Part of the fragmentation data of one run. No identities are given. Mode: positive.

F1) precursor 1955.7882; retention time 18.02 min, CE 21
**dominant (above 60% of base peak)** 161.712 / 235.687 / 305.772 / 381.292 / 542.080 / 1238.330 / 1780.973

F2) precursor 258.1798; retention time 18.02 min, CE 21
**trace (below 5%)** 81.021 / 125.107 / 139.931
**minor (5-25%)** 196.004
**dominant (above 60% of base peak)** 258.179

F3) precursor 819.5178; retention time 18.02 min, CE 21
**major (25-60%)** 124.890 / 144.075 / 178.013 / 333.277 / 432.237 / 513.277
**dominant (above 60% of base peak)** 156.175

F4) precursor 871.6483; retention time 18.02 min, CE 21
**minor (5-25%)** 203.116 / 342.882 / 499.952 / 535.840 / 576.079 / 588.975
**dominant (above 60% of base peak)** 209.201

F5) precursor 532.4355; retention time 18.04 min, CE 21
**minor (5-25%)** 64.046
**major (25-60%)** 62.030 / 64.041 / 80.871 / 84.923 / 282.072 / 499.910
**dominant (above 60% of base peak)** 142.123

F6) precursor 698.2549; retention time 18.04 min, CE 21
**minor (5-25%)** 102.128 / 112.139 / 420.266
**major (25-60%)** 202.090 / 221.084 / 225.042 / 239.095 / 295.103 / 369.123 / 625.036
**dominant (above 60% of base peak)** 698.252

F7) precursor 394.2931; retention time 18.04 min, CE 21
**major (25-60%)** 68.018 / 150.905 / 167.034 / 237.177 / 272.228 / 277.301
**dominant (above 60% of base peak)** 149.023 / 150.027 / 209.117

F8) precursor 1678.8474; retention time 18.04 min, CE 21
**dominant (above 60% of base peak)** 176.598 / 187.151 / 214.783 / 227.901 / 234.536 / 251.630 / 382.920 / 522.743 / 530.794 / 561.152 / 676.698 / 676.982 / 804.429

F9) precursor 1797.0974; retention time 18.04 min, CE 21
**dominant (above 60% of base peak)** 153.197 / 154.772 / 159.904 / 186.280 / 265.290 / 435.676 / 486.853 / 534.567 / 1353.673

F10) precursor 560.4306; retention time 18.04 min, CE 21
**major (25-60%)** 105.888 / 108.145 / 130.428 / 162.486 / 232.600
**dominant (above 60% of base peak)** 170.154

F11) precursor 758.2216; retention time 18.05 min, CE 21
**trace (below 5%)** 239.096 / 435.339
**minor (5-25%)** 149.045 / 221.085 / 281.051 / 285.011 / 341.019 / 355.070 / 359.028 / 415.036 / 429.088 / 503.107
**major (25-60%)** 299.062
**dominant (above 60% of base peak)** 758.221

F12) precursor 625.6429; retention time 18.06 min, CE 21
**minor (5-25%)** 96.887 / 183.939 / 207.957 / 250.990 / 324.692 / 353.654 / 399.869 / 507.669 / 513.257 / 523.941
**major (25-60%)** 89.115 / 569.320
**dominant (above 60% of base peak)** 88.112 / 625.637

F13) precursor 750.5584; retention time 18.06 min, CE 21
**major (25-60%)** 750.558
**dominant (above 60% of base peak)** 88.112

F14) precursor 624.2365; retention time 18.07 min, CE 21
**minor (5-25%)** 160.913 / 173.160 / 182.935 / 221.085 / 239.095 / 249.883 / 420.655 / 537.534 / 624.234
**major (25-60%)** 565.568
**dominant (above 60% of base peak)** 88.112

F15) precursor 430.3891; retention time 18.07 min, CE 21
**minor (5-25%)** 72.943 / 204.173 / 327.829 / 410.790 / 430.389
**major (25-60%)** 60.081
**dominant (above 60% of base peak)** 158.964

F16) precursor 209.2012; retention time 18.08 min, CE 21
**trace (below 5%)** 149.023 / 167.034
**dominant (above 60% of base peak)** 209.201

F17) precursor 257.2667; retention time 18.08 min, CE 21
**trace (below 5%)** 77.989 / 78.021 / 195.012 / 196.005
**dominant (above 60% of base peak)** 257.267

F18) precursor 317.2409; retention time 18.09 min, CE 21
**minor (5-25%)** 55.011 / 102.132 / 149.976 / 162.812 / 167.145 / 245.030 / 257.824 / 276.744
**dominant (above 60% of base peak)** 102.128

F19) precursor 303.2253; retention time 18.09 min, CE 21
**minor (5-25%)** 88.112 / 162.034 / 197.150
**dominant (above 60% of base peak)** 102.128

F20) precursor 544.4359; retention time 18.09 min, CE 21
**major (25-60%)** 70.006 / 119.093 / 142.160 / 171.960 / 189.934 / 255.891 / 297.784 / 411.710 / 539.929
**dominant (above 60% of base peak)** 227.084 / 426.300 / 537.704

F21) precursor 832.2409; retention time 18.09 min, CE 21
**minor (5-25%)** 104.050 / 108.048 / 149.045 / 152.181 / 221.084 / 239.097 / 281.051 / 299.062 / 415.037 / 429.090 / 429.411 / 438.304
**major (25-60%)** 355.069
**dominant (above 60% of base peak)** 832.238

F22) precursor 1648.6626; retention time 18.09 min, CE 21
**dominant (above 60% of base peak)** 166.293 / 218.742 / 238.518 / 243.585

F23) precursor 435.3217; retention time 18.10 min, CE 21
**minor (5-25%)** 74.873 / 228.218 / 228.235 / 251.180
**major (25-60%)** 290.078
**dominant (above 60% of base peak)** 435.324

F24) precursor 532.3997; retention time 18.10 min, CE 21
**minor (5-25%)** 66.903 / 70.997 / 105.903 / 340.294 / 396.976 / 424.020
**dominant (above 60% of base peak)** 142.123

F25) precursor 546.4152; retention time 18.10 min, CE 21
**major (25-60%)** 89.998 / 102.128 / 129.985 / 190.146 / 206.886 / 273.776 / 287.788 / 351.382 / 387.047 / 416.141 / 542.536
**dominant (above 60% of base peak)** 156.138

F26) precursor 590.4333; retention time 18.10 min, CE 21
**minor (5-25%)** 68.078 / 211.934 / 228.834 / 260.090 / 292.890 / 308.844 / 308.884 / 329.280 / 438.730 / 496.022 / 564.709
**major (25-60%)** 590.429
**dominant (above 60% of base peak)** 102.128

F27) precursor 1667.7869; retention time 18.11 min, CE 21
**dominant (above 60% of base peak)** 161.171 / 179.811 / 228.794 / 234.972 / 237.250 / 329.045 / 1636.721

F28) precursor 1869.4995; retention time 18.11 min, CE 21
**dominant (above 60% of base peak)** 150.907 / 165.473 / 165.946 / 178.690 / 198.198 / 201.071 / 221.889 / 329.551 / 399.009 / 520.474 / 534.094 / 551.082 / 712.773

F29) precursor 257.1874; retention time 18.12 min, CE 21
**trace (below 5%)** 55.956 / 85.966 / 93.072 / 134.835 / 195.012 / 196.006
**dominant (above 60% of base peak)** 257.188

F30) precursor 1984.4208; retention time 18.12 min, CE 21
**dominant (above 60% of base peak)** 309.076 / 339.350 / 576.506 / 647.060 / 726.302 / 1261.269 / 1468.184 / 1778.546

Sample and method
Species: Homo sapiens; human cytomegalovirus
MS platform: Thermo Orbitrap Exploris 240
Study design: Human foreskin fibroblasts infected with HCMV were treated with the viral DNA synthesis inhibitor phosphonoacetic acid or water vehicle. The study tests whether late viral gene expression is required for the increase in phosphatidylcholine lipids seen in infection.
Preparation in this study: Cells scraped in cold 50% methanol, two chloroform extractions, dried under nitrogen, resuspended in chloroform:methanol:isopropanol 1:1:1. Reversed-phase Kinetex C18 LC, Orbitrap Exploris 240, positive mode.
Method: positive mode, reversed phase C18
Time: 72 hours post infection
Treatment: HCMV infection with vehicle (water)
Material: cultured primary fibroblast cells
Strain: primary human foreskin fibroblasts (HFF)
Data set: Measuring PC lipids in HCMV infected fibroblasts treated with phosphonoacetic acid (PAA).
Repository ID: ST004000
